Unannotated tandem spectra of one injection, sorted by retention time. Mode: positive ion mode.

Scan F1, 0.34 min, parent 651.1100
88.873 / 503 | 91.099 / 580 | 105.932 / 634 | 112.051 / 9999 | 152.057 / 799 | 176.995 / 564 | 200.148 / 542 | 231.043 / 857 | 268.938 / 593 | 288.038 / 3667 | 306.048 / 2756 | 308.149 / 588 | 312.053 / 824 | 344.023 / 2673 | 346.039 / 911 | 378.011 / 809 | 410.442 / 655 | 560.678 / 693

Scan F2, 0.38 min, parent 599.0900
198.967 / 640 | 216.978 / 8324 | 217.981 / 310 | 331.010 / 406 | 335.006 / 9999 | 336.008 / 775 | 467.049 / 1787

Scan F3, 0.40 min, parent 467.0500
154.050 / 373 | 198.967 / 777 | 211.072 / 529 | 216.978 / 9999 | 226.973 / 301 | 257.077 / 1981 | 335.006 / 7734 | 336.009 / 548

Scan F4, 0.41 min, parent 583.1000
198.968 / 729 | 216.978 / 7890 | 335.006 / 9999 | 336.008 / 668 | 467.048 / 1542

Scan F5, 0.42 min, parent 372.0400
104.107 / 945 | 184.073 / 1119 | 198.968 / 582 | 216.978 / 9999 | 239.994 / 2717 | 331.010 / 668

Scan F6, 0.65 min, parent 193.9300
58.066 / 2034 | 84.960 / 329 | 107.049 / 310 | 135.044 / 7228 | 170.914 / 5373 | 188.925 / 9999 | 193.930 / 8015

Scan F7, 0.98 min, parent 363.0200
136.062 / 336 | 152.057 / 2783 | 199.981 / 1166 | 208.951 / 306 | 215.995 / 643 | 217.993 / 9999 | 218.993 / 1130 | 363.019 / 7288

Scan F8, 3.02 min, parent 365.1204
50.990 / 527 | 72.081 / 810 | 125.944 / 694 | 140.951 / 721 | 220.010 / 9999 | 244.102 / 918 | 272.005 / 687 | 276.071 / 9013

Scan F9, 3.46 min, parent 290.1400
132.011 / 1468 | 134.978 / 1794 | 267.059 / 9999 | 272.258 / 3416 | 290.143 / 7199

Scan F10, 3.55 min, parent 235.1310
71.921 / 350 | 83.867 / 391 | 84.960 / 1016 | 170.914 / 2549 | 182.915 / 1697 | 184.930 / 538 | 188.924 / 2893 | 193.930 / 9999 | 211.941 / 5473 | 229.928 / 1866 | 230.957 / 441 | 235.131 / 5522

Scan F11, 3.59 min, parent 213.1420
129.048 / 2737 | 131.027 / 727 | 145.043 / 3820 | 147.022 / 290 | 179.100 / 737 | 195.131 / 2287 | 196.134 / 120 | 197.111 / 961 | 213.142 / 9999

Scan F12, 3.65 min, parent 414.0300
204.114 / 711 | 241.244 / 473 | 309.041 / 3637 | 327.052 / 3891 | 373.004 / 9999 | 391.014 / 3654

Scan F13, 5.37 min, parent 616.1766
85.944 / 459 | 115.861 / 490 | 336.182 / 560 | 458.853 / 562 | 498.155 / 1678 | 557.164 / 5405 | 567.494 / 618 | 601.156 / 627 | 616.177 / 9999

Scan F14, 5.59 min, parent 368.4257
54.078 / 433 | 60.081 / 433 | 261.784 / 524 | 324.327 / 2447 | 343.297 / 629 | 368.426 / 9999

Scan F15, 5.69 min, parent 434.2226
51.941 / 878 | 67.054 / 472 | 69.070 / 586 | 76.022 / 628 | 78.047 / 456 | 102.948 / 715 | 138.825 / 576 | 166.949 / 573 | 183.982 / 630 | 187.978 / 2472 | 196.990 / 1354 | 197.081 / 882 | 201.993 / 1074 | 215.001 / 593 | 228.981 / 583 | 289.088 / 601 | 306.893 / 642 | 353.395 / 649 | 364.260 / 695 | 388.191 / 9999 | 389.192 / 751

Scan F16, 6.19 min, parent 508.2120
184.074 / 358 | 195.945 / 1781 | 213.956 / 9999 | 226.941 / 934 | 251.971 / 682 | 269.982 / 4711 | 508.213 / 366

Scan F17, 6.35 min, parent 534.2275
67.905 / 351 | 69.070 / 449 | 71.102 / 375 | 104.108 / 499 | 146.982 / 326 | 152.929 / 363 | 170.914 / 1483 | 184.073 / 1267 | 188.925 / 595 | 195.946 / 2104 | 208.930 / 1423 | 211.942 / 568 | 213.956 / 9999 | 226.940 / 3337 | 227.101 / 368 | 251.973 / 470 | 269.983 / 4074 | 293.226 / 437 | 337.183 / 627 | 471.159 / 1622 | 473.175 / 4240 | 474.177 / 569 | 491.185 / 2463 | 492.212 / 401

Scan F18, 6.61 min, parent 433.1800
119.086 / 9999 | 168.214 / 580 | 236.215 / 581 | 340.109 / 638

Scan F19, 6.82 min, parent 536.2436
100.875 / 351 | 119.869 / 374 | 130.036 / 306 | 173.081 / 1199 | 195.946 / 1634 | 213.957 / 9999 | 226.941 / 589 | 246.958 / 367 | 269.983 / 5058

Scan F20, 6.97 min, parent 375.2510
108.089 / 359 | 303.249 / 390 | 334.185 / 526 | 375.251 / 9999

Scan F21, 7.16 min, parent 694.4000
86.097 / 2356 | 99.091 / 445 | 146.982 / 2229 | 154.134 / 456 | 165.148 / 406 | 184.074 / 9999 | 249.128 / 427 | 269.970 / 488 | 511.339 / 689 | 687.896 / 569

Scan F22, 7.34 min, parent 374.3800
51.920 / 285 | 118.128 / 308 | 297.315 / 331 | 374.378 / 9999

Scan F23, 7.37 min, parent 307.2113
137.008 / 572 | 153.003 / 2466 | 155.019 / 2333 | 171.014 / 9999 | 221.103 / 501 | 223.118 / 1006 | 239.113 / 3508 | 260.883 / 473 | 307.210 / 2024

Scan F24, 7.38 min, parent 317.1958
153.003 / 970 | 155.019 / 337 | 167.019 / 2176 | 169.035 / 1024 | 171.014 / 2634 | 185.030 / 9999 | 186.029 / 749 | 317.196 / 7846

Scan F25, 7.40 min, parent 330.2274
137.008 / 423 | 153.003 / 2629 | 155.019 / 1825 | 171.014 / 9999 | 172.014 / 572 | 221.102 / 1023 | 223.119 / 762 | 239.113 / 3154 | 266.874 / 406 | 307.211 / 1394

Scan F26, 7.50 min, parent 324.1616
70.958 / 1123 | 72.937 / 1374 | 88.969 / 314 | 90.947 / 379 | 151.021 / 470 | 165.036 / 341 | 231.899 / 393 | 241.882 / 421 | 259.894 / 494 | 279.104 / 2490 | 281.120 / 3779 | 283.135 / 2029 | 297.115 / 828 | 299.130 / 2201 | 301.146 / 9999 | 302.148 / 437 | 319.156 / 4350

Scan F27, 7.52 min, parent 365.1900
72.937 / 578 | 279.104 / 1257 | 281.120 / 2468 | 283.135 / 1819 | 297.114 / 356 | 299.130 / 1090 | 301.146 / 9999 | 302.148 / 823 | 319.157 / 4189 | 320.159 / 384 | 324.163 / 881 | 342.174 / 357

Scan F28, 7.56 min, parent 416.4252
86.096 / 417 | 92.038 / 351 | 184.073 / 2402 | 264.875 / 420 | 416.425 / 9999

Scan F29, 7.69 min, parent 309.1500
55.935 / 526 | 56.943 / 499 | 67.055 / 376 | 69.070 / 391 | 70.958 / 818 | 72.937 / 1903 | 81.070 / 709 | 90.948 / 1294 | 95.086 / 359 | 116.963 / 375 | 126.984 / 463 | 128.963 / 381 | 144.958 / 484 | 151.020 / 601 | 165.036 / 595 | 178.979 / 331 | 179.052 / 454 | 189.006 / 383 | 237.057 / 601 | 243.068 / 404 | 255.066 / 358 | 257.084 / 410 | 303.103 / 570 | 305.120 / 2032 | 307.135 / 8119 | 309.151 / 9999

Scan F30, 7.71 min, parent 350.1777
70.958 / 643 | 72.937 / 1199 | 90.948 / 965 | 151.021 / 657 | 229.053 / 833 | 305.117 / 1074 | 307.135 / 5414 | 308.140 / 660 | 309.151 / 9301 | 310.156 / 607 | 325.147 / 809 | 327.162 / 9999 | 328.165 / 857 | 350.176 / 765

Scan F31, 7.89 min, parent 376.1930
331.135 / 676 | 333.151 / 2010 | 335.167 / 9999 | 336.170 / 1263

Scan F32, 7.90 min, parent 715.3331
181.808 / 406 | 184.073 / 2756 | 300.038 / 407 | 332.408 / 446 | 333.151 / 2719 | 335.167 / 9999 | 336.172 / 659 | 342.191 / 508

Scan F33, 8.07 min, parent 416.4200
86.097 / 273 | 184.073 / 1133 | 246.141 / 221 | 324.909 / 195 | 332.407 / 210 | 354.908 / 209 | 416.426 / 9999

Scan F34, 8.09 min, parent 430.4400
51.015 / 273 | 65.898 / 315 | 88.984 / 325 | 184.073 / 774 | 199.862 / 325 | 203.982 / 371 | 221.828 / 373 | 256.212 / 358 | 306.732 / 400 | 311.294 / 1975 | 380.413 / 402 | 430.441 / 9999

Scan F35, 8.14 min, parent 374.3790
142.048 / 271 | 361.859 / 314 | 374.378 / 9999

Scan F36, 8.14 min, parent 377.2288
57.070 / 9999 | 100.076 / 1048 | 156.138 / 9384 | 184.073 / 473

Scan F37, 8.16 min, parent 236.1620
54.010 / 388 | 72.937 / 453 | 81.070 / 429 | 84.960 / 444 | 90.977 / 756 | 122.949 / 457 | 198.854 / 646 | 213.012 / 1969 | 213.923 / 521 | 236.162 / 9999

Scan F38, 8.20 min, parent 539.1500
57.071 / 430 | 70.993 / 428 | 89.122 / 428 | 208.884 / 809 | 269.743 / 543 | 309.150 / 2033 | 327.163 / 806 | 329.178 / 894 | 419.117 / 1942 | 457.096 / 4526 | 475.108 / 9999 | 476.110 / 929 | 493.117 / 859

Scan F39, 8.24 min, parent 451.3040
57.071 / 486 | 67.055 / 680 | 71.086 / 501 | 81.070 / 820 | 86.097 / 714 | 95.086 / 795 | 157.021 / 583 | 313.274 / 1135 | 451.302 / 9999

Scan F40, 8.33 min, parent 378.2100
72.937 / 591 | 90.948 / 312 | 237.058 / 344 | 333.151 / 1175 | 335.167 / 4599 | 336.168 / 494 | 337.182 / 9999 | 338.185 / 1208 | 353.177 / 434 | 355.193 / 5195 | 356.196 / 659 | 378.209 / 568

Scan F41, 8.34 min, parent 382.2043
132.995 / 2822 | 144.995 / 1189 | 147.011 / 967 | 155.016 / 1468 | 159.012 / 1214 | 169.032 / 1667 | 170.995 / 410 | 172.991 / 2776 | 173.027 / 708 | 174.991 / 424 | 176.985 / 4523 | 183.048 / 1822 | 185.012 / 559 | 187.006 / 6196 | 187.042 / 421 | 188.008 / 383 | 189.006 / 1022 | 191.001 / 9999 | 192.004 / 385 | 197.064 / 1510 | 201.022 / 3503 | 205.017 / 4536 | 211.079 / 821 | 215.036 / 1546 | 219.033 / 960 | 225.095 / 429 | 339.161 / 1712 | 341.178 / 3645

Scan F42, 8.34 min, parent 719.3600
75.948 / 485 | 77.909 / 569 | 89.948 / 518 | 182.050 / 755 | 184.073 / 2196 | 237.059 / 702 | 307.679 / 587 | 331.133 / 887 | 333.151 / 1252 | 335.167 / 9999 | 336.170 / 1016 | 337.183 / 7909 | 355.193 / 4018 | 445.132 / 1444 | 578.311 / 681 | 626.552 / 604 | 649.994 / 687 | 719.363 / 3000

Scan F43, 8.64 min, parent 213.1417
88.076 / 282 | 90.903 / 373 | 113.964 / 266 | 121.957 / 1060 | 129.048 / 2392 | 130.958 / 887 | 131.027 / 377 | 131.930 / 5234 | 145.043 / 3257 | 148.969 / 1761 | 149.941 / 7348 | 172.957 / 388 | 179.100 / 493 | 195.132 / 2187 | 197.111 / 980 | 208.883 / 620 | 213.142 / 9999

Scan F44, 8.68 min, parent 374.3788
79.942 / 298 | 126.829 / 456 | 190.245 / 311 | 374.378 / 9999

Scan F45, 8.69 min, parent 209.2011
117.960 / 9999 | 118.967 / 418 | 135.970 / 2325 | 158.987 / 413 | 167.987 / 804 | 185.997 / 874 | 209.201 / 1573

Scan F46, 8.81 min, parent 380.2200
55.054 / 394 | 66.063 / 347 | 72.937 / 535 | 90.948 / 415 | 151.977 / 390 | 178.156 / 429 | 335.166 / 3728 | 336.166 / 415 | 337.182 / 4677 | 339.196 / 3755 | 340.201 / 762 | 355.193 / 1589 | 357.208 / 9999 | 358.214 / 854 | 375.219 / 2474

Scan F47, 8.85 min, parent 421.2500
69.045 / 518 | 121.110 / 399 | 164.029 / 402 | 279.793 / 394 | 333.153 / 581 | 335.167 / 989 | 337.184 / 1941 | 339.197 / 3486 | 355.196 / 674 | 357.208 / 9999 | 358.214 / 737 | 375.220 / 2859

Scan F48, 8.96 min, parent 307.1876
51.913 / 383 | 90.977 / 653 | 212.212 / 591 | 307.188 / 9999

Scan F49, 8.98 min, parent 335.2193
69.071 / 603 | 71.087 / 550 | 95.085 / 614 | 105.095 / 648 | 155.004 / 777 | 161.925 / 626 | 169.080 / 683 | 170.894 / 608 | 176.180 / 580 | 181.840 / 581 | 309.851 / 847 | 335.219 / 9999

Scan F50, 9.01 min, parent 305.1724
89.964 / 553 | 90.977 / 988 | 91.054 / 1003 | 182.922 / 532 | 244.237 / 568 | 305.172 / 9999

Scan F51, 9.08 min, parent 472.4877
71.977 / 90 | 171.014 / 404 | 172.013 / 123 | 230.853 / 92 | 249.067 / 232 | 305.131 / 240 | 361.194 / 1202 | 365.120 / 100 | 417.255 / 175 | 472.488 / 9999

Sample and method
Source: Mus musculus
Acquired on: Q Exactive
Study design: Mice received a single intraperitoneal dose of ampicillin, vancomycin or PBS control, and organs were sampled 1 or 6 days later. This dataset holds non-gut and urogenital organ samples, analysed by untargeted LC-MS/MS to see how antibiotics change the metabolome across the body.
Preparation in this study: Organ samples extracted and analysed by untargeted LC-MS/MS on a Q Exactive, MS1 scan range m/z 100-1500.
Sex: female
Study: ABX 3D Mouse Plates 22-28
